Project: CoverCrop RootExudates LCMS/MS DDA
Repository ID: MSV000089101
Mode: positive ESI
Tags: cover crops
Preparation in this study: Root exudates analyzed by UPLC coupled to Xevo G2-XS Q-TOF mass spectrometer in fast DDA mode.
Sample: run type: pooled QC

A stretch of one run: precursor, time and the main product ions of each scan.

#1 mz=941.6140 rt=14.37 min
309.281  4%
373.112  6%
570.722  6%
671.122  11%
708.752  5%
773.539  4%
834.375  4%
835.633  5%
898.593  6%
939.412  6%
941.607  100%

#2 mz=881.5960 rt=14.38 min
204.113  8%
275.715  11%
283.264  8%
291.216  8%
347.135  18%
473.862  7%
547.365  7%
581.426  8%
795.977  7%
799.916  8%
809.631  7%
825.553  8%
864.562  10%
866.191  7%
874.134  7%
874.590  17%
881.599  100%

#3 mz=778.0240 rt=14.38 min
93.066  3%
284.185  3%
288.101  4%
318.198  6%
504.087  3%
522.421  3%
540.427  3%
551.492  3%
584.386  3%
692.346  4%
727.472  3%
732.173  4%
737.035  3%
746.583  3%
778.029  100%

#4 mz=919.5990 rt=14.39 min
105.070  4%
309.262  5%
580.236  4%
602.525  4%
660.428  4%
680.416  4%
708.039  4%
737.465  4%
760.515  4%
790.650  4%
801.566  4%
820.790  5%
883.662  4%
910.608  6%
919.591  100%

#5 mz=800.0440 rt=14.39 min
158.993  18%
332.151  15%
387.234  23%
421.315  19%
732.661  12%
738.802  13%
739.463  13%
760.981  12%
769.902  12%
800.039  100%

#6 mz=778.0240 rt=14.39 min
181.088  42%
281.170  29%
325.224  30%
331.224  30%
341.282  100%
371.973  22%
382.168  71%
432.307  23%
500.963  23%
524.964  19%
694.103  23%
717.770  19%
721.497  27%

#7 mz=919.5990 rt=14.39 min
824.756  12%
839.523  7%
919.612  100%

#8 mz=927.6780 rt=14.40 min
221.136  3%
301.711  6%
310.281  4%
356.293  4%
390.296  3%
467.190  3%
551.332  3%
621.404  4%
631.132  4%
639.060  5%
738.452  4%
786.521  4%
843.313  3%
927.678  100%

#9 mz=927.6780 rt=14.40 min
175.174  5%
310.271  6%
557.096  7%
567.075  5%
627.386  6%
723.797  5%
842.990  5%
892.635  7%
899.890  5%
927.676  100%

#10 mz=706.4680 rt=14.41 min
452.311  11%
468.310  8%
479.686  15%
537.333  8%
562.068  7%
590.058  13%
590.396  11%
662.486  8%
663.446  7%
663.473  8%
678.395  10%
706.474  100%

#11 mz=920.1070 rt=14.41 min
260.169  3%
335.312  6%
335.873  3%
449.132  3%
531.698  3%
725.000  5%
752.487  3%
803.652  4%
853.560  4%
863.125  3%
920.097  100%

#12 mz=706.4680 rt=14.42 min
179.106  6%
287.002  7%
291.159  9%
341.113  9%
415.075  7%
513.401  7%
614.516  20%
614.651  6%
638.390  8%
649.435  12%
663.447  7%
664.443  8%
677.717  14%
679.479  17%
694.451  9%
701.447  9%
706.460  100%
706.477  47%

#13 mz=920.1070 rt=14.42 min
157.125  5%
289.210  10%
700.694  5%
740.481  5%
875.650  4%
878.025  4%
920.110  100%

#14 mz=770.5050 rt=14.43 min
83.087  12%
95.083  6%
100.115  12%
181.203  6%
328.236  6%
345.889  6%
380.251  7%
494.296  8%
504.828  7%
612.049  6%
615.880  6%
638.768  8%
679.101  7%
700.172  8%
724.225  9%
730.886  7%
735.446  10%
770.516  100%

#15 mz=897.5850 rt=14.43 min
99.084  38%
269.234  58%
284.096  45%
407.296  60%
434.062  40%
573.852  53%
600.390  57%
620.165  42%
650.595  38%
677.469  96%
677.932  40%
679.097  100%
702.953  45%
786.181  40%
812.619  45%
833.601  49%
834.626  47%
857.018  89%

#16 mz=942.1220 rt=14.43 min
171.149  5%
457.346  5%
493.316  3%
679.431  3%
689.973  3%
693.842  4%
755.955  3%
842.719  12%
857.232  3%
878.659  7%
896.769  3%
900.968  7%
925.481  5%
942.115  100%

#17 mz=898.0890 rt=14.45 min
185.110  4%
347.129  6%
382.864  6%
524.849  5%
579.532  7%
614.285  4%
672.440  5%
814.541  5%
825.664  5%
855.062  7%
898.092  100%

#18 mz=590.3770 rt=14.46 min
175.125  43%
218.125  43%
446.222  64%
456.259  52%
467.315  100%
519.757  60%
530.407  48%
549.418  43%
563.377  60%
587.355  48%

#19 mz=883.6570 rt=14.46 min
99.080  5%
117.091  19%
233.180  8%
245.169  5%
291.222  5%
417.250  6%
441.351  5%
527.407  8%
541.420  5%
597.336  6%
680.478  10%
800.540  5%
839.675  10%
841.016  6%
850.504  5%
853.592  5%
883.647  100%

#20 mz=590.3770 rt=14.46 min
142.918  25%
364.086  32%
385.445  20%
445.494  100%
544.196  22%

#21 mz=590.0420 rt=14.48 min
273.025  58%
316.191  55%
495.184  61%
526.074  61%
546.354  55%
554.322  100%
556.205  61%
557.536  64%
565.007  61%
573.127  73%

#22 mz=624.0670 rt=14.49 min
173.061  80%
186.130  72%
255.203  100%
261.112  69%
543.489  87%
560.343  46%
570.938  51%

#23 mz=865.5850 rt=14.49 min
121.021  24%
234.933  22%
303.710  46%
344.901  19%
384.891  24%
403.185  100%
472.047  19%
582.078  21%
588.426  22%
626.944  20%
796.537  22%
828.604  21%
848.512  20%
848.830  22%
858.885  26%

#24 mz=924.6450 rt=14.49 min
160.144  7%
379.090  9%
416.175  5%
428.028  7%
722.389  5%
905.190  6%
924.641  100%

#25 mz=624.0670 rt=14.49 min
159.137  72%
175.148  88%
289.183  100%
321.237  72%
323.341  80%
387.795  72%
545.369  72%
607.398  92%

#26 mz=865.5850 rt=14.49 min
211.096  6%
659.960  5%
680.254  4%
692.131  9%
766.307  4%
773.005  8%
785.013  4%
865.575  100%

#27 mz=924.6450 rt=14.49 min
524.334  6%
527.075  6%
776.164  6%
897.570  6%
924.634  100%

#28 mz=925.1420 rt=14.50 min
294.253  25%
309.264  21%
366.277  36%
431.073  22%
545.356  21%
699.407  28%
758.282  25%
765.728  22%
790.170  21%
863.606  21%
883.522  20%
884.572  21%
885.140  29%
890.388  19%
925.154  100%

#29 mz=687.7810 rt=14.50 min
115.114  5%
164.084  4%
172.106  5%
186.894  4%
265.152  7%
289.207  9%
291.081  4%
323.280  5%
323.309  6%
429.380  6%
432.093  6%
433.246  5%
558.304  8%
620.106  6%
622.416  5%
641.946  6%
661.423  10%
687.791  100%

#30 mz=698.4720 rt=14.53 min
97.099  64%
115.082  85%
371.242  100%
397.100  64%
493.218  64%
524.343  61%
553.254  58%
556.375  73%
562.370  100%
594.717  85%
657.412  64%
